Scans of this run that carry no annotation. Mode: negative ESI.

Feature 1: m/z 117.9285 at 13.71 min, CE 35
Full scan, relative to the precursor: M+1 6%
peak 51.491 9
peak 54.835 8
peak 64.730 9
peak 76.277 8
peak 86.210 8
peak 88.864 7
peak 94.257 7
peak 97.148 7
peak 100.925 100
peak 107.585 7
peak 116.356 8
peak 117.928 86

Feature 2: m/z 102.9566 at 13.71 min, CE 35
peak 52.762 79
peak 59.637 79
peak 83.999 100
peak 88.839 98
peak 97.852 93

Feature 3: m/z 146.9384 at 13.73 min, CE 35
peak 59.973 4
peak 61.988 100
peak 96.927 4
peak 102.931 7
peak 102.948 11

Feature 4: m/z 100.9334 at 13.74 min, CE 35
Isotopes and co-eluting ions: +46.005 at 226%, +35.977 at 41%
peak 52.587 89
peak 56.879 93
peak 60.893 93
peak 61.585 100
peak 63.363 96
peak 71.310 97
peak 85.855 90
peak 95.778 92

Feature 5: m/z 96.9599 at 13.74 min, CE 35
peak 78.958 100
peak 79.957 24
peak 96.959 67

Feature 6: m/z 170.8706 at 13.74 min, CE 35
peak 56.046 3
peak 102.956 5
peak 125.872 5
peak 126.880 100

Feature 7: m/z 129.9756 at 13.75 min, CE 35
peak 55.909 14
peak 55.990 13
peak 57.950 15
peak 61.988 100
peak 88.040 21

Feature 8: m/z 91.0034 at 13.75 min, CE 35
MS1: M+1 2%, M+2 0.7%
peak 54.552 90
peak 67.607 100
peak 81.865 91

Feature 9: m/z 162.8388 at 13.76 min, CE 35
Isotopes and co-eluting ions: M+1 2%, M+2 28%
peak 59.077 3
peak 60.090 3
peak 74.929 3
peak 90.884 3
peak 91.129 3
peak 148.808 3
peak 162.838 100

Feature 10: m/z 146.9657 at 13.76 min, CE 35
peak 53.912 5
peak 61.988 100
peak 76.044 6
peak 102.931 8
peak 102.948 12

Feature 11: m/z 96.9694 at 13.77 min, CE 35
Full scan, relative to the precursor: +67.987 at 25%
peak 78.958 100
peak 79.957 21
peak 96.969 12

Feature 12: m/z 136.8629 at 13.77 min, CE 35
peak 93.034 20
peak 106.874 7
peak 136.862 100

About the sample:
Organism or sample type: Homo sapiens
Acquired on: Thermo Fusion Tribrid Orbitrap
Study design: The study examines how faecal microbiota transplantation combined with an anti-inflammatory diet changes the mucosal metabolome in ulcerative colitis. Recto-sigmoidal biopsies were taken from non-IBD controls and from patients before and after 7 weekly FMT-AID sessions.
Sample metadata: material: colon biopsy; treatment: none (non-IBD control); clinical group: non-IBD control; factor: Control; sample source: Biopsy
Project: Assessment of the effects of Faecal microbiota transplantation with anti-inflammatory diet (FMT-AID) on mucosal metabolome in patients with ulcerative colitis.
